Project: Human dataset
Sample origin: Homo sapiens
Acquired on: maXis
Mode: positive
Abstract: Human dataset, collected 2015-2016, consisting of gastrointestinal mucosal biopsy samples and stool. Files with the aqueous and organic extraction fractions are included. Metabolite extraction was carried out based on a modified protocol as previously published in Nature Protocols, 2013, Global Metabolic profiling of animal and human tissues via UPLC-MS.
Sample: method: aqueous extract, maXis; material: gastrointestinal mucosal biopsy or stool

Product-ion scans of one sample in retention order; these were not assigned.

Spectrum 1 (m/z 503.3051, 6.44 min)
x=102.067 y=75
x=124.080 y=47
x=131.057 y=43
x=133.085 y=93
x=139.050 y=39
x=146.093 y=41
x=152.059 y=44
x=174.072 y=42
x=177.111 y=100
x=196.085 y=60
x=218.097 y=41
x=233.068 y=64
x=240.110 y=39
x=491.258 y=37

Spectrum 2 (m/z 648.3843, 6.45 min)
x=102.067 y=58
x=124.080 y=39
x=133.085 y=100
x=144.076 y=36
x=146.092 y=44
x=155.096 y=17
x=166.089 y=37
x=168.106 y=14
x=177.111 y=63
x=188.101 y=24
x=210.114 y=13
x=221.137 y=21
x=232.127 y=13
x=569.315 y=13

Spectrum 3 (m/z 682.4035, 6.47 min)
x=102.067 y=33
x=124.080 y=27
x=133.085 y=100
x=144.076 y=49
x=146.092 y=36
x=166.089 y=18
x=168.105 y=11
x=177.111 y=61
x=188.102 y=31
x=210.115 y=13
x=221.136 y=20
x=232.128 y=11
x=233.067 y=12
x=287.145 y=11

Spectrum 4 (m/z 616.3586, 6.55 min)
x=102.068 y=42
x=124.080 y=41
x=133.086 y=100
x=144.076 y=68
x=146.094 y=44
x=155.098 y=22
x=166.089 y=68
x=177.111 y=72
x=188.101 y=21
x=190.119 y=19
x=210.114 y=22
x=221.138 y=20
x=232.126 y=19
x=277.095 y=33

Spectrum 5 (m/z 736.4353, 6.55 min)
x=102.067 y=43
x=124.080 y=69
x=133.086 y=100
x=144.075 y=35
x=146.091 y=32
x=166.090 y=49
x=177.111 y=66
x=178.116 y=20
x=188.101 y=29
x=210.114 y=25
x=232.131 y=25
x=254.140 y=31
x=265.163 y=29
x=279.813 y=30

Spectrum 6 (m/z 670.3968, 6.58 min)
x=102.068 y=74
x=117.092 y=23
x=124.081 y=66
x=133.086 y=100
x=137.063 y=21
x=144.076 y=66
x=146.094 y=52
x=155.097 y=39
x=166.090 y=70
x=168.105 y=29
x=177.112 y=80
x=188.100 y=37
x=210.116 y=23
x=569.314 y=22

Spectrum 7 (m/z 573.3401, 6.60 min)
x=102.068 y=62
x=124.079 y=40
x=131.059 y=23
x=133.086 y=100
x=144.075 y=47
x=146.092 y=25
x=152.058 y=25
x=166.088 y=42
x=177.111 y=66
x=188.102 y=40
x=196.083 y=38
x=221.137 y=32
x=233.067 y=33
x=262.124 y=26

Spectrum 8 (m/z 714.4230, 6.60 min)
x=102.066 y=41
x=124.080 y=59
x=133.085 y=100
x=134.089 y=36
x=144.077 y=80
x=146.094 y=28
x=155.096 y=30
x=159.099 y=25
x=168.106 y=27
x=177.111 y=83
x=188.102 y=51
x=221.139 y=26
x=233.066 y=28
x=657.361 y=28

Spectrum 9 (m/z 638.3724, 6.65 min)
x=102.067 y=52
x=117.092 y=20
x=124.081 y=30
x=133.085 y=100
x=144.077 y=41
x=146.092 y=29
x=166.089 y=34
x=177.111 y=68
x=188.103 y=34
x=189.043 y=22
x=190.118 y=23
x=196.080 y=19
x=210.116 y=19
x=221.137 y=31

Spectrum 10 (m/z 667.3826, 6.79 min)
x=102.066 y=33
x=111.041 y=27
x=124.081 y=40
x=133.084 y=100
x=144.078 y=31
x=146.090 y=33
x=149.079 y=35
x=166.088 y=24
x=177.114 y=65
x=196.084 y=26
x=232.130 y=37
x=463.258 y=27
x=555.838 y=24
x=622.031 y=37

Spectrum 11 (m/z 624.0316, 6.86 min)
x=133.087 y=1
x=290.927 y=2
x=331.952 y=2
x=393.970 y=4
x=413.977 y=3
x=415.974 y=2
x=455.985 y=2
x=475.995 y=3
x=477.989 y=6
x=540.006 y=13
x=541.008 y=2
x=558.016 y=5
x=622.029 y=100
x=624.033 y=4

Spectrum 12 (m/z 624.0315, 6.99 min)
x=289.943 y=2
x=331.953 y=2
x=393.969 y=4
x=413.977 y=2
x=415.972 y=4
x=455.985 y=3
x=475.995 y=4
x=477.989 y=6
x=478.996 y=1
x=540.004 y=14
x=541.009 y=2
x=558.015 y=6
x=622.029 y=100
x=624.031 y=3

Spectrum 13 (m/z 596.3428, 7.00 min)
x=102.065 y=16
x=164.065 y=18
x=180.102 y=100
x=181.106 y=25
x=270.804 y=15
x=303.169 y=38
x=304.169 y=26
x=344.172 y=19
x=345.175 y=14
x=393.208 y=14
x=396.148 y=13
x=465.994 y=14
x=469.282 y=13
x=470.300 y=12

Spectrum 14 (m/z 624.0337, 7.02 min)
x=331.954 y=2
x=351.958 y=2
x=393.971 y=3
x=413.972 y=2
x=415.968 y=3
x=455.988 y=4
x=457.983 y=2
x=475.994 y=5
x=477.990 y=5
x=540.007 y=15
x=541.009 y=2
x=558.013 y=4
x=622.029 y=100
x=624.033 y=4

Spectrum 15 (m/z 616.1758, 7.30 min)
x=117.095 y=11
x=144.075 y=19
x=177.110 y=32
x=354.196 y=15
x=447.295 y=12
x=458.033 y=13
x=504.063 y=12
x=537.846 y=12
x=543.162 y=14
x=555.174 y=16
x=557.162 y=56
x=558.166 y=34
x=614.196 y=20
x=616.175 y=100

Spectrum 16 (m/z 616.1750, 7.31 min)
x=102.068 y=11
x=146.093 y=7
x=207.117 y=8
x=234.121 y=8
x=323.783 y=7
x=480.437 y=10
x=499.149 y=7
x=555.158 y=8
x=556.758 y=7
x=557.164 y=50
x=558.169 y=17
x=559.173 y=7
x=602.039 y=7
x=616.177 y=100

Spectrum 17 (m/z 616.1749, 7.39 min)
x=102.066 y=5
x=171.877 y=4
x=240.109 y=4
x=280.152 y=4
x=281.707 y=5
x=321.202 y=5
x=540.006 y=5
x=555.161 y=5
x=556.165 y=6
x=557.167 y=36
x=558.165 y=19
x=559.164 y=6
x=614.173 y=7
x=616.175 y=100

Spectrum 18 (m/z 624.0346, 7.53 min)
x=331.952 y=2
x=351.958 y=1
x=393.969 y=4
x=413.976 y=3
x=415.972 y=2
x=455.987 y=3
x=457.988 y=1
x=475.990 y=3
x=477.988 y=6
x=540.005 y=13
x=541.006 y=2
x=558.016 y=6
x=622.029 y=100
x=624.031 y=3

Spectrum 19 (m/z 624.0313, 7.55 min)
x=331.956 y=2
x=351.960 y=2
x=393.969 y=4
x=413.974 y=3
x=415.970 y=2
x=416.957 y=1
x=455.984 y=4
x=475.994 y=5
x=477.989 y=4
x=540.006 y=14
x=541.010 y=3
x=558.015 y=4
x=622.029 y=100
x=624.035 y=3

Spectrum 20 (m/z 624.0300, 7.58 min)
x=269.937 y=2
x=289.944 y=1
x=331.953 y=2
x=351.957 y=2
x=393.971 y=5
x=413.978 y=2
x=415.972 y=3
x=455.988 y=2
x=475.994 y=4
x=477.989 y=6
x=540.005 y=18
x=558.013 y=6
x=622.029 y=100
x=624.032 y=4

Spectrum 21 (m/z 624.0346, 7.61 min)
x=331.952 y=2
x=351.960 y=1
x=393.970 y=3
x=413.975 y=3
x=415.974 y=2
x=455.988 y=3
x=475.997 y=4
x=477.991 y=6
x=540.006 y=12
x=541.004 y=3
x=558.016 y=5
x=559.019 y=2
x=622.030 y=100
x=624.030 y=3

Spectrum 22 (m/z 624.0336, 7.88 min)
x=289.939 y=2
x=331.955 y=3
x=393.970 y=3
x=413.975 y=3
x=415.968 y=2
x=455.989 y=3
x=457.985 y=2
x=475.996 y=3
x=477.990 y=5
x=540.005 y=16
x=541.008 y=3
x=558.015 y=7
x=622.029 y=100
x=624.033 y=4

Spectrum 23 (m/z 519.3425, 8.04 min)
x=104.105 y=27
x=116.968 y=7
x=130.998 y=7
x=166.058 y=9
x=184.075 y=39
x=186.076 y=10
x=235.063 y=7
x=293.854 y=9
x=295.107 y=11
x=372.715 y=9
x=374.985 y=7
x=380.983 y=8
x=458.476 y=7
x=519.347 y=100

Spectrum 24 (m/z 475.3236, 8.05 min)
x=112.996 y=8
x=213.057 y=9
x=256.949 y=9
x=258.953 y=8
x=269.989 y=9
x=280.926 y=9
x=323.227 y=12
x=330.880 y=8
x=334.154 y=10
x=334.383 y=8
x=344.891 y=9
x=350.919 y=8
x=404.827 y=9
x=475.322 y=100

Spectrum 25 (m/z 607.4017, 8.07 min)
x=146.939 y=10
x=156.959 y=10
x=166.095 y=9
x=214.949 y=10
x=222.897 y=9
x=324.948 y=9
x=343.008 y=9
x=364.899 y=10
x=396.192 y=9
x=404.103 y=9
x=452.280 y=9
x=542.272 y=9
x=543.167 y=10
x=607.401 y=100

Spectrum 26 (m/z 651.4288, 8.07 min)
x=124.079 y=11
x=159.085 y=10
x=301.013 y=10
x=340.969 y=12
x=342.143 y=10
x=382.877 y=11
x=386.738 y=11
x=411.708 y=12
x=444.333 y=14
x=464.239 y=12
x=501.003 y=11
x=573.916 y=11
x=622.001 y=15
x=651.425 y=100

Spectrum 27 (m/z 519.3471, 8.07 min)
x=104.108 y=35
x=124.997 y=20
x=184.073 y=58
x=280.879 y=14
x=299.196 y=14
x=322.942 y=15
x=360.801 y=13
x=361.394 y=14
x=364.883 y=14
x=384.315 y=14
x=391.039 y=14
x=423.399 y=14
x=441.234 y=14
x=519.350 y=100

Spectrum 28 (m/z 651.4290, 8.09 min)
x=106.008 y=14
x=143.064 y=15
x=177.115 y=16
x=196.081 y=17
x=265.907 y=16
x=318.714 y=14
x=322.831 y=14
x=408.399 y=18
x=425.372 y=15
x=439.263 y=17
x=453.487 y=14
x=495.281 y=19
x=511.716 y=14
x=651.428 y=100

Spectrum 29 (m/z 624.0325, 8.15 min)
x=331.952 y=2
x=393.968 y=3
x=413.975 y=2
x=415.967 y=2
x=455.987 y=3
x=456.991 y=1
x=475.994 y=2
x=477.988 y=5
x=540.004 y=14
x=541.011 y=3
x=558.016 y=4
x=559.012 y=1
x=622.029 y=100
x=624.034 y=3

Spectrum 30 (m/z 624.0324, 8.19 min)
x=289.945 y=1
x=331.952 y=2
x=351.961 y=2
x=393.969 y=3
x=413.978 y=2
x=415.972 y=4
x=455.987 y=3
x=475.993 y=3
x=477.988 y=5
x=540.006 y=12
x=541.003 y=4
x=558.017 y=6
x=622.029 y=100
x=624.035 y=3
